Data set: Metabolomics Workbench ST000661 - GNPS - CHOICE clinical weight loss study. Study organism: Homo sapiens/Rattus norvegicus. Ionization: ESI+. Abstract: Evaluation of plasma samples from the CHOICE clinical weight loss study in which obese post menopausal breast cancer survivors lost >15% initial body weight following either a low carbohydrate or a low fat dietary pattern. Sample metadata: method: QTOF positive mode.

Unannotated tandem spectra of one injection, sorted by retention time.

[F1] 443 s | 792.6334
m/z 389.306; 3 | 463.378; 3 | 475.342; 6 | 477.355; 2 | 495.371; 2 | 510.377; 2 | 519.367; 3 | 575.503; 2 | 577.519; 6 | 599.506; 3 | 603.534; 38 | 607.559; 5 | 613.484; 3 | 651.561; 3 | 741.602; 3 | 757.593; 6 | 774.623; 28 | 792.630; 100.

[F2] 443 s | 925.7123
m/z 184.075; 1 | 277.215; 2 | 293.210; 3 | 399.326; 1 | 491.372; 3 | 613.485; 2 | 615.494; 14 | 629.476; 2 | 631.490; 9 | 643.455; 14 | 645.471; 5 | 753.600; 1 | 785.602; 2 | 809.629; 2 | 889.691; 2 | 891.714; 1 | 907.700; 47 | 925.713; 100.

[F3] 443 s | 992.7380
m/z 313.273; 1 | 337.275; 1 | 491.371; 1 | 547.473; 1 | 559.366; 1 | 575.502; 11 | 601.518; 6 | 641.442; 1 | 643.455; 2 | 657.433; 6 | 659.449; 5 | 905.680; 1 | 921.676; 1 | 923.701; 1 | 939.690; 12 | 957.710; 2 | 974.731; 1 | 992.738; 100.

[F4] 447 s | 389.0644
m/z 116.969; 35 | 134.980; 5 | 152.990; 2 | 195.036; 100 | 371.055; 16 | 389.066; 5.

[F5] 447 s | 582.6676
m/z 57.076; 3 | 59.066; 4 | 95.088; 5 | 97.104; 4 | 123.116; 4 | 240.234; 3 | 285.245; 28 | 311.262; 9 | 313.274; 45 | 314.277; 47 | 337.277; 23 | 339.291; 9 | 340.295; 6 | 531.527; 7 | 547.468; 34 | 549.483; 3 | 564.543; 100 | 565.474; 10.

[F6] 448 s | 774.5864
m/z 184.074; 78 | 185.078; 10 | 263.236; 4 | 337.273; 4 | 338.305; 3 | 339.291; 11 | 475.305; 3 | 477.322; 100 | 479.339; 4 | 518.399; 3 | 599.503; 79 | 603.533; 9 | 631.563; 11 | 632.571; 11 | 633.571; 68 | 739.583; 3 | 756.629; 5 | 757.567; 29.

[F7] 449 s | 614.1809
m/z 221.084; 5 | 223.083; 3 | 267.000; 4 | 268.997; 6 | 283.048; 4 | 311.258; 10 | 313.273; 7 | 337.275; 5 | 339.291; 13 | 355.074; 5 | 356.070; 6 | 357.070; 24 | 358.070; 10 | 359.067; 17 | 575.501; 11 | 578.513; 4 | 581.121; 3 | 614.180; 100.

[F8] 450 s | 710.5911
m/z 361.274; 4 | 389.305; 16 | 411.310; 11 | 436.316; 3 | 437.289; 4 | 437.326; 12 | 439.338; 6 | 465.319; 4 | 465.358; 5 | 467.372; 5 | 493.390; 15 | 521.455; 13 | 549.488; 21 | 576.513; 3 | 577.512; 11 | 675.535; 4 | 693.546; 9 | 710.583; 100.

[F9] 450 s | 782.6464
m/z 184.073; 82 | 262.253; 21 | 364.262; 11 | 365.265; 11 | 389.304; 12 | 390.309; 27 | 391.314; 20 | 417.336; 18 | 418.341; 29 | 419.343; 29 | 575.503; 11 | 577.520; 15 | 584.576; 12 | 602.588; 43 | 640.572; 12 | 641.580; 91 | 723.488; 10 | 764.636; 100.

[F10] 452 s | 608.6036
m/z 262.253; 34 | 264.268; 28 | 282.282; 10 | 311.259; 16 | 313.276; 35 | 337.272; 35 | 383.142; 10 | 439.204; 14 | 440.203; 19 | 440.225; 10 | 495.265; 34 | 496.270; 100 | 551.337; 29 | 552.334; 70 | 573.485; 68 | 575.504; 21 | 590.487; 34 | 590.584; 49.

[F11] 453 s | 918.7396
m/z 467.373; 4 | 573.488; 2 | 589.480; 5 | 591.497; 3 | 605.472; 2 | 627.466; 3 | 645.472; 4 | 760.606; 11 | 782.633; 2 | 800.636; 7 | 865.684; 3 | 867.702; 4 | 882.712; 6 | 883.698; 9 | 884.730; 4 | 900.725; 25 | 901.703; 3 | 918.733; 100.

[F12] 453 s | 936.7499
m/z 261.222; 9 | 277.216; 9 | 467.373; 35 | 489.357; 12 | 505.352; 13 | 507.404; 11 | 529.388; 10 | 545.383; 11 | 573.487; 24 | 589.482; 23 | 611.466; 15 | 767.618; 19 | 849.695; 11 | 851.711; 35 | 867.706; 37 | 900.727; 10 | 918.738; 9 | 936.747; 100.

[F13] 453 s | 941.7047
m/z 611.467; 1 | 629.473; 2 | 683.486; 2 | 684.496; 1 | 701.498; 5 | 713.500; 3 | 740.593; 5 | 753.562; 1 | 755.584; 1 | 765.530; 1 | 771.574; 2 | 801.583; 1 | 823.611; 2 | 835.604; 6 | 853.615; 22 | 905.681; 2 | 923.693; 11 | 941.706; 100.

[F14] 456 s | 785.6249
m/z 184.075; 5 | 313.274; 1 | 437.340; 1 | 455.355; 1 | 473.364; 2 | 491.375; 2 | 503.342; 1 | 503.373; 3 | 505.358; 2 | 511.374; 2 | 529.388; 11 | 599.498; 1 | 605.603; 2 | 623.617; 2 | 644.582; 1 | 755.610; 1 | 767.615; 16 | 785.626; 100.

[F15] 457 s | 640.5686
m/z 245.229; 5 | 247.242; 4 | 263.238; 6 | 265.251; 5 | 337.274; 43 | 338.279; 18 | 339.287; 73 | 340.288; 35 | 341.296; 33 | 342.299; 19 | 343.302; 9 | 601.517; 36 | 603.523; 9 | 604.527; 9 | 605.530; 97 | 622.614; 5 | 623.541; 23 | 640.569; 100.

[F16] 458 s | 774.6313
m/z 125.003; 1 | 184.074; 23 | 263.238; 1 | 477.356; 15 | 503.371; 3 | 505.389; 1 | 529.391; 1 | 573.492; 1 | 599.502; 6 | 599.543; 1 | 739.583; 1 | 756.618; 1 | 757.596; 3 | 772.150; 1 | 772.175; 1 | 774.634; 100.

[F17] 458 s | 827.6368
m/z 264.269; 4 | 265.271; 3 | 389.304; 4 | 527.373; 4 | 533.416; 3 | 545.386; 11 | 615.497; 3 | 617.606; 4 | 628.602; 2 | 629.607; 9 | 631.625; 1 | 647.618; 11 | 655.525; 2 | 665.625; 2 | 781.627; 1 | 791.618; 2 | 809.662; 39 | 827.645; 100.

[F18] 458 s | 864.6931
m/z 184.073; 3 | 277.216; 2 | 411.310; 2 | 489.355; 3 | 491.366; 2 | 519.438; 16 | 533.419; 7 | 549.416; 1 | 559.434; 1 | 613.482; 14 | 629.486; 2 | 647.492; 1 | 689.534; 8 | 760.648; 4 | 813.633; 1 | 813.661; 6 | 846.688; 1 | 864.687; 100.

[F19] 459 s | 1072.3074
m/z 221.084; 2 | 223.064; 1 | 267.000; 3 | 281.053; 7 | 297.082; 1 | 341.019; 9 | 355.071; 29 | 371.101; 24 | 415.035; 2 | 429.090; 18 | 445.121; 16 | 503.107; 8 | 519.141; 4 | 577.132; 2 | 799.185; 1 | 1021.234; 1 | 1037.271; 14 | 1072.308; 100.

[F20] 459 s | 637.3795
m/z 81.072; 1 | 95.088; 1 | 121.102; 1 | 135.117; 1 | 245.227; 2 | 263.238; 3 | 264.241; 2 | 265.253; 2 | 337.275; 48 | 338.278; 41 | 339.291; 52 | 340.294; 43 | 528.484; 2 | 600.618; 1 | 601.519; 23 | 602.522; 100 | 619.528; 6 | 620.533; 27.

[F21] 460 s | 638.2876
m/z 95.088; 2 | 135.118; 1 | 245.226; 2 | 263.238; 2 | 264.240; 3 | 265.252; 2 | 266.256; 2 | 337.274; 36 | 338.278; 46 | 339.288; 48 | 340.294; 50 | 341.296; 10 | 600.627; 2 | 601.519; 3 | 602.522; 100 | 603.526; 52 | 620.531; 24 | 621.536; 13.

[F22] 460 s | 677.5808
m/z 245.228; 2 | 246.229; 2 | 261.222; 2 | 263.237; 7 | 264.241; 5 | 377.268; 2 | 378.274; 2 | 379.285; 77 | 380.288; 100 | 381.302; 2 | 382.306; 2 | 526.471; 2 | 548.408; 2 | 599.503; 4 | 600.507; 58 | 642.519; 3 | 660.528; 42 | 675.391; 2.

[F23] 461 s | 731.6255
m/z 121.102; 2 | 135.117; 2 | 265.253; 2 | 294.316; 5 | 295.319; 4 | 307.301; 3 | 308.302; 5 | 339.290; 100 | 340.294; 97 | 392.293; 48 | 393.297; 45 | 462.300; 4 | 463.301; 4 | 467.332; 2 | 589.555; 2 | 590.560; 32 | 713.567; 6 | 729.259; 2.

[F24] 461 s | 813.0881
m/z 184.073; 99 | 252.269; 26 | 264.268; 100 | 266.278; 8 | 282.278; 16 | 529.385; 13 | 530.399; 21 | 590.582; 28 | 602.587; 72 | 604.600; 29 | 620.599; 27 | 629.554; 14 | 632.614; 9 | 753.545; 8 | 794.638; 23 | 794.679; 9 | 795.608; 9 | 795.667; 8.

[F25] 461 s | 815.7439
m/z 86.098; 2 | 125.001; 3 | 184.074; 100 | 185.077; 31 | 186.078; 11 | 797.676; 7 | 813.100; 4.

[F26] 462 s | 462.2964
m/z 147.066; 1 | 308.286; 10 | 308.308; 2 | 341.028; 10 | 429.089; 9 | 462.297; 100.

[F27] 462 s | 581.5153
m/z 95.090; 4 | 121.102; 2 | 225.219; 1 | 250.252; 5 | 251.238; 3 | 251.269; 2 | 264.269; 10 | 265.258; 1 | 265.274; 7 | 299.261; 26 | 313.274; 13 | 325.277; 4 | 339.289; 21 | 545.552; 7 | 561.707; 1 | 563.504; 100 | 563.561; 17 | 581.516; 24.

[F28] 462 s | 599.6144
m/z 95.088; 1 | 263.237; 1 | 299.258; 10 | 300.263; 10 | 312.260; 1 | 313.274; 5 | 314.278; 5 | 325.276; 5 | 326.278; 4 | 327.290; 1 | 328.294; 1 | 339.290; 10 | 340.294; 11 | 563.502; 1 | 564.508; 100 | 582.519; 4.

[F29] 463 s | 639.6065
m/z 337.273; 3 | 338.277; 8 | 339.282; 11 | 340.291; 14 | 341.272; 6 | 341.296; 10 | 342.272; 5 | 342.299; 5 | 379.286; 5 | 380.287; 6 | 534.460; 3 | 562.489; 5 | 602.522; 6 | 603.525; 4 | 603.590; 3 | 604.528; 100 | 621.601; 9 | 622.542; 12.

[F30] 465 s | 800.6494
m/z 184.075; 10 | 263.240; 1 | 264.270; 3 | 479.343; 1 | 501.354; 2 | 503.374; 57 | 505.387; 2 | 529.392; 1 | 551.503; 2 | 577.518; 1 | 590.586; 2 | 599.504; 9 | 602.588; 8 | 620.598; 9 | 765.601; 5 | 782.650; 27 | 783.615; 20 | 800.648; 100.

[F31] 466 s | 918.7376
m/z 277.218; 11 | 351.253; 2 | 573.487; 9 | 575.505; 5 | 589.483; 33 | 591.496; 2 | 601.520; 3 | 605.477; 4 | 611.467; 16 | 627.462; 21 | 645.473; 6 | 849.695; 3 | 865.690; 6 | 867.705; 32 | 883.701; 26 | 900.716; 2 | 901.708; 5 | 918.734; 100.

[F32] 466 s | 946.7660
m/z 489.358; 3 | 493.388; 3 | 599.500; 4 | 601.517; 4 | 611.462; 3 | 615.497; 5 | 616.501; 4 | 617.510; 8 | 629.476; 5 | 631.487; 3 | 793.637; 4 | 875.711; 3 | 877.726; 10 | 893.723; 13 | 895.730; 9 | 911.723; 14 | 928.749; 5 | 946.763; 100.

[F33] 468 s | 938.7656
m/z 313.274; 3 | 467.373; 14 | 489.358; 2 | 491.375; 4 | 507.368; 4 | 507.402; 2 | 573.489; 3 | 575.502; 10 | 589.482; 5 | 591.495; 5 | 597.486; 3 | 613.481; 6 | 745.601; 3 | 851.711; 3 | 853.727; 14 | 869.722; 9 | 920.753; 6 | 938.762; 100.

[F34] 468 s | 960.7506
m/z 491.373; 2 | 575.503; 18 | 599.500; 6 | 601.517; 12 | 609.453; 2 | 611.467; 3 | 618.617; 3 | 627.462; 4 | 629.473; 6 | 645.475; 2 | 653.475; 3 | 891.706; 14 | 907.698; 2 | 909.714; 9 | 925.710; 3 | 942.727; 4 | 943.729; 3 | 960.748; 100.

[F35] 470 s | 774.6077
m/z 165.091; 1 | 184.074; 2 | 313.273; 2 | 337.275; 2 | 339.289; 1 | 475.343; 3 | 477.356; 14 | 501.358; 22 | 503.371; 1 | 575.502; 6 | 631.585; 1 | 633.581; 100 | 757.595; 18 | 774.606; 73.

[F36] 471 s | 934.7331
m/z 273.184; 2 | 291.196; 2 | 549.485; 4 | 561.432; 2 | 571.435; 2 | 575.502; 25 | 585.441; 3 | 601.446; 2 | 603.459; 5 | 627.463; 7 | 811.677; 3 | 823.680; 5 | 865.689; 12 | 881.685; 2 | 883.702; 5 | 899.703; 2 | 916.710; 2 | 934.732; 100.

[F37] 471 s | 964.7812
m/z 339.290; 3 | 491.372; 5 | 493.388; 15 | 507.367; 4 | 547.470; 4 | 597.491; 2 | 599.503; 3 | 601.519; 10 | 613.481; 6 | 615.496; 6 | 617.512; 7 | 629.475; 2 | 771.612; 3 | 877.725; 4 | 879.742; 17 | 895.734; 10 | 946.769; 7 | 964.777; 100.

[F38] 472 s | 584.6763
m/z 109.107; 4 | 165.093; 17 | 240.240; 6 | 285.236; 7 | 285.257; 3 | 311.261; 31 | 313.277; 63 | 314.280; 7 | 339.286; 38 | 339.307; 5 | 342.302; 8 | 549.469; 3 | 549.495; 89 | 551.509; 14 | 566.524; 10 | 566.550; 13 | 566.575; 100 | 567.536; 7.

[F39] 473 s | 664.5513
m/z 313.273; 28 | 314.277; 40 | 315.278; 24 | 316.272; 13 | 317.274; 6 | 341.293; 6 | 367.286; 22 | 379.286; 9 | 389.305; 15 | 390.308; 29 | 391.312; 30 | 393.298; 8 | 407.316; 27 | 559.473; 23 | 629.540; 56 | 646.547; 5 | 646.613; 5 | 647.553; 100.

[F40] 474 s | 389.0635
m/z 116.969; 37 | 134.980; 5 | 152.988; 3 | 159.014; 1 | 195.037; 100 | 329.008; 2 | 371.054; 17 | 389.068; 4.

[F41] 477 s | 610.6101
m/z 95.086; 2 | 109.104; 2 | 163.150; 2 | 245.225; 2 | 252.274; 2 | 263.234; 4 | 264.270; 12 | 311.258; 4 | 312.300; 2 | 313.275; 56 | 337.274; 57 | 339.286; 10 | 340.290; 1 | 355.069; 6 | 575.505; 100 | 577.532; 3 | 593.509; 4 | 593.534; 4.

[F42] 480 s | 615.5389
m/z 277.216; 3 | 313.275; 3 | 314.278; 8 | 315.282; 8 | 316.284; 4 | 340.295; 5 | 341.293; 11 | 342.298; 4 | 355.286; 3 | 356.288; 4 | 369.300; 3 | 370.308; 4 | 510.460; 5 | 538.496; 2 | 578.514; 7 | 579.527; 7 | 580.528; 100 | 598.539; 3.

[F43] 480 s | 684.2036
m/z 73.049; 2 | 147.066; 4 | 207.033; 7 | 221.085; 11 | 266.999; 7 | 281.052; 8 | 295.104; 3 | 324.988; 3 | 341.018; 42 | 355.070; 26 | 359.029; 3 | 400.985; 6 | 429.089; 54 | 445.120; 1 | 475.006; 2 | 489.055; 2 | 682.050; 1 | 684.203; 100.

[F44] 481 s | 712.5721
m/z 207.034; 4 | 221.083; 4 | 239.237; 4 | 281.050; 4 | 341.025; 11 | 355.062; 4 | 367.318; 6 | 411.293; 2 | 413.324; 3 | 437.314; 2 | 438.329; 7 | 439.308; 62 | 439.342; 79 | 523.475; 3 | 551.503; 100 | 578.520; 9 | 579.522; 22 | 695.578; 8.

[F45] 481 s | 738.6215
m/z 265.252; 4 | 313.268; 3 | 437.325; 6 | 438.330; 12 | 439.305; 35 | 439.338; 24 | 464.347; 3 | 465.321; 31 | 465.354; 40 | 467.370; 17 | 479.372; 5 | 493.389; 15 | 523.473; 3 | 549.485; 21 | 577.517; 100 | 604.537; 8 | 605.540; 23 | 721.588; 5.

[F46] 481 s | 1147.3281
m/z 267.001; 2 | 281.052; 4 | 341.018; 5 | 342.019; 2 | 355.070; 15 | 356.070; 6 | 371.102; 13 | 372.102; 6 | 429.089; 11 | 430.087; 7 | 445.119; 9 | 446.122; 6 | 503.107; 3 | 504.108; 3 | 520.140; 2 | 1096.255; 1 | 1112.288; 16 | 1147.327; 100.

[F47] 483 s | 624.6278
m/z 262.255; 6 | 263.257; 7 | 265.258; 4 | 266.284; 9 | 284.296; 9 | 325.274; 34 | 339.288; 36 | 340.292; 8 | 340.359; 6 | 341.298; 5 | 342.297; 3 | 343.313; 4 | 588.604; 6 | 589.517; 69 | 606.543; 29 | 606.613; 100 | 607.535; 8 | 624.627; 80.

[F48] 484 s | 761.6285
m/z 184.073; 9 | 185.074; 1 | 239.236; 1 | 259.204; 2 | 277.216; 12 | 333.246; 1 | 467.408; 39 | 477.358; 2 | 505.388; 33 | 533.419; 6 | 561.451; 7 | 589.483; 34 | 599.505; 1 | 617.510; 2 | 637.497; 2 | 701.533; 2 | 743.618; 8 | 761.619; 100.

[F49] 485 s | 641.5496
m/z 262.254; 4 | 264.270; 5 | 337.275; 4 | 338.279; 13 | 339.281; 17 | 340.290; 14 | 341.299; 17 | 342.279; 2 | 342.308; 18 | 343.312; 16 | 344.316; 8 | 382.308; 4 | 536.479; 3 | 564.505; 3 | 604.539; 5 | 605.537; 8 | 606.545; 100 | 624.557; 6.

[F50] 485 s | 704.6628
m/z 59.064; 17 | 184.076; 17 | 185.081; 4 | 313.274; 4 | 381.298; 5 | 407.321; 8 | 409.333; 3 | 435.353; 2 | 491.416; 6 | 532.399; 4 | 532.436; 3 | 599.509; 7 | 603.525; 3 | 628.600; 4 | 668.592; 13 | 686.542; 8 | 687.548; 12 | 704.666; 100.

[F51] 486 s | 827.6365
m/z 184.074; 100 | 494.363; 4 | 530.394; 4 | 545.383; 16 | 547.399; 15 | 571.398; 6 | 574.415; 7 | 578.520; 4 | 601.514; 7 | 601.533; 4 | 657.507; 6 | 658.521; 8 | 686.619; 9 | 687.524; 8 | 711.555; 5 | 739.548; 77 | 809.625; 65 | 810.639; 13.

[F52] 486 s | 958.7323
m/z 337.274; 3 | 461.364; 1 | 489.357; 2 | 491.373; 11 | 501.359; 3 | 531.404; 2 | 537.379; 3 | 543.405; 3 | 551.394; 2 | 557.420; 2 | 563.395; 2 | 573.489; 4 | 599.504; 19 | 661.472; 1 | 788.636; 2 | 834.646; 3 | 848.663; 1 | 958.735; 100.

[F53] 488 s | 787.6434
m/z 184.074; 10 | 277.217; 4 | 493.425; 17 | 503.368; 1 | 505.387; 10 | 507.406; 1 | 531.404; 5 | 533.421; 2 | 559.436; 1 | 577.515; 1 | 587.468; 3 | 589.480; 4 | 615.497; 19 | 647.528; 1 | 687.551; 1 | 769.634; 10 | 785.130; 1 | 787.645; 100.

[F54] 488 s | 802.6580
m/z 184.073; 18 | 185.077; 1 | 479.369; 1 | 503.373; 18 | 505.390; 16 | 522.389; 1 | 528.380; 1 | 529.387; 11 | 546.382; 2 | 575.503; 5 | 576.507; 1 | 577.513; 1 | 601.519; 5 | 767.611; 2 | 784.603; 1 | 785.629; 17 | 800.142; 1 | 802.670; 100.

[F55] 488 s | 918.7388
m/z 491.373; 2 | 573.487; 14 | 575.502; 3 | 587.468; 7 | 603.459; 3 | 611.467; 2 | 613.481; 11 | 621.471; 2 | 627.460; 2 | 629.472; 2 | 645.473; 4 | 743.581; 8 | 849.695; 3 | 865.689; 2 | 867.707; 10 | 883.702; 8 | 901.710; 7 | 918.737; 100.

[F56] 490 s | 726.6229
m/z 123.117; 2 | 141.097; 3 | 411.344; 1 | 425.328; 3 | 451.945; 1 | 453.356; 89 | 453.765; 1 | 467.397; 1 | 481.392; 2 | 521.450; 3 | 537.487; 6 | 549.484; 2 | 551.503; 40 | 565.529; 3 | 593.546; 3 | 603.529; 2 | 709.592; 3 | 726.620; 100.

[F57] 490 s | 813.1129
m/z 252.267; 6 | 253.271; 4 | 264.267; 48 | 265.271; 48 | 266.275; 13 | 283.280; 4 | 491.371; 4 | 493.388; 5 | 601.515; 4 | 619.621; 5 | 620.621; 14 | 630.618; 12 | 631.618; 31 | 632.623; 100 | 633.633; 6 | 634.639; 16 | 649.632; 8 | 650.637; 37.

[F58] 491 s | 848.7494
m/z 261.221; 7 | 277.216; 16 | 293.211; 8 | 517.425; 17 | 519.441; 100 | 521.456; 16 | 533.420; 47 | 549.414; 12 | 595.468; 7 | 597.487; 29 | 613.483; 78 | 631.492; 19 | 713.571; 14 | 779.655; 8 | 795.649; 28 | 797.666; 85 | 813.660; 62 | 830.685; 21.

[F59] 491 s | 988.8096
m/z 339.290; 10 | 575.502; 13 | 577.517; 22 | 601.518; 64 | 602.521; 10 | 603.533; 100 | 637.484; 14 | 653.474; 9 | 655.491; 49 | 657.508; 21 | 877.727; 9 | 919.740; 56 | 932.731; 11 | 937.746; 45 | 950.739; 14 | 953.746; 14 | 970.761; 11 | 971.751; 9.

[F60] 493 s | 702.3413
m/z 149.133; 10 | 189.166; 15 | 201.172; 12 | 223.061; 21 | 267.004; 18 | 313.268; 20 | 339.279; 16 | 355.067; 32 | 355.278; 42 | 371.097; 11 | 383.318; 74 | 405.304; 100 | 407.319; 23 | 445.136; 48 | 573.482; 7 | 573.514; 13 | 599.508; 31 | 685.496; 15.

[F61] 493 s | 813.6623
m/z 184.074; 7 | 264.270; 2 | 277.217; 3 | 519.440; 11 | 521.435; 1 | 531.402; 2 | 533.419; 8 | 539.444; 1 | 557.456; 2 | 595.471; 2 | 613.482; 22 | 615.501; 1 | 631.493; 1 | 633.632; 2 | 689.534; 1 | 713.571; 1 | 795.650; 18 | 813.664; 100.

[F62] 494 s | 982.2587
m/z 207.032; 1 | 223.063; 2 | 267.000; 4 | 281.051; 7 | 297.083; 2 | 341.018; 8 | 355.070; 26 | 371.102; 25 | 415.036; 1 | 429.090; 12 | 445.122; 16 | 503.107; 3 | 519.141; 3 | 575.502; 1 | 603.536; 2 | 963.788; 1 | 970.766; 2 | 982.256; 100.

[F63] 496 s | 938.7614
m/z 275.202; 2 | 313.275; 2 | 467.374; 2 | 491.372; 3 | 493.388; 2 | 517.387; 2 | 577.519; 18 | 578.522; 2 | 579.526; 2 | 587.468; 3 | 613.483; 4 | 631.494; 3 | 851.714; 2 | 853.726; 3 | 869.722; 17 | 887.731; 3 | 920.749; 6 | 938.761; 100.

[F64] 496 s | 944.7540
m/z 491.374; 8 | 529.391; 3 | 575.503; 3 | 577.519; 3 | 599.504; 20 | 601.519; 2 | 613.483; 14 | 615.498; 2 | 629.479; 5 | 645.469; 4 | 647.491; 3 | 769.598; 5 | 875.709; 3 | 891.707; 2 | 893.722; 10 | 909.718; 6 | 927.726; 5 | 944.754; 100.

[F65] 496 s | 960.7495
m/z 337.275; 4 | 491.374; 18 | 503.374; 7 | 517.389; 3 | 531.405; 3 | 537.379; 5 | 551.394; 5 | 563.395; 2 | 575.504; 28 | 599.504; 23 | 601.519; 7 | 629.477; 3 | 653.478; 4 | 834.643; 3 | 849.689; 3 | 891.706; 5 | 909.717; 4 | 960.750; 100.

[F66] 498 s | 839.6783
m/z 264.270; 1 | 277.217; 1 | 545.455; 3 | 557.412; 1 | 559.435; 2 | 561.448; 1 | 595.469; 1 | 611.467; 2 | 613.482; 5 | 641.644; 1 | 656.629; 7 | 659.653; 2 | 739.586; 1 | 780.622; 15 | 821.676; 12 | 837.025; 1 | 839.687; 100.

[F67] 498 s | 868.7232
m/z 184.073; 1 | 277.217; 2 | 439.344; 3 | 467.373; 3 | 477.358; 1 | 505.388; 1 | 523.472; 24 | 533.436; 2 | 561.452; 14 | 577.445; 2 | 589.482; 14 | 605.479; 2 | 693.566; 11 | 799.685; 1 | 817.693; 7 | 833.686; 1 | 850.699; 2 | 868.721; 100.

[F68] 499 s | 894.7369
m/z 277.216; 4 | 463.342; 6 | 477.356; 2 | 491.371; 7 | 505.388; 2 | 531.402; 3 | 549.487; 25 | 561.451; 11 | 587.466; 11 | 589.482; 10 | 603.459; 2 | 615.497; 14 | 631.495; 2 | 719.581; 27 | 825.692; 3 | 843.705; 14 | 859.703; 2 | 894.737; 100.

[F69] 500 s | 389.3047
m/z 114.954; 1 | 116.969; 39 | 134.979; 5 | 152.989; 3 | 195.037; 100 | 329.008; 2 | 371.053; 19 | 389.305; 9.

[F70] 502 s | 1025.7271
m/z 625.518; 1 | 712.560; 1 | 740.551; 2 | 741.565; 17 | 743.581; 1 | 757.555; 1 | 767.573; 1 | 787.569; 6 | 793.596; 26 | 801.586; 6 | 807.612; 26 | 813.592; 1 | 835.618; 2 | 836.612; 1 | 849.653; 2 | 859.591; 3 | 865.609; 2 | 1025.731; 100.

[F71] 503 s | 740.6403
m/z 109.101; 1 | 155.107; 1 | 239.237; 1 | 437.332; 1 | 439.308; 2 | 439.338; 6 | 440.350; 1 | 441.350; 1 | 453.355; 2 | 465.885; 1 | 467.373; 77 | 495.407; 4 | 551.503; 32 | 579.531; 6 | 599.500; 2 | 607.554; 4 | 738.298; 2 | 740.636; 100.

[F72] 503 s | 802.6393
m/z 184.073; 4 | 265.251; 1 | 337.275; 1 | 339.292; 1 | 501.356; 1 | 503.372; 6 | 505.388; 3 | 519.408; 2 | 520.404; 3 | 529.387; 3 | 546.384; 2 | 577.516; 5 | 599.501; 49 | 601.511; 2 | 603.533; 3 | 661.612; 89 | 785.628; 9 | 802.643; 100.

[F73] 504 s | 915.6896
m/z 549.483; 9 | 571.465; 7 | 602.518; 8 | 630.480; 6 | 643.498; 8 | 713.577; 8 | 743.576; 100 | 755.576; 62 | 769.591; 24 | 789.583; 26 | 797.629; 8 | 803.601; 84 | 879.750; 6 | 880.687; 6 | 897.687; 9 | 897.728; 11 | 898.726; 7 | 910.728; 6.

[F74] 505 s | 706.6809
m/z 59.065; 25 | 270.230; 5 | 288.240; 7 | 383.318; 21 | 384.319; 32 | 385.323; 25 | 408.319; 5 | 409.329; 13 | 432.318; 11 | 433.322; 10 | 463.378; 6 | 491.409; 7 | 517.426; 10 | 545.459; 7 | 601.512; 23 | 630.616; 8 | 689.558; 13 | 706.682; 100.
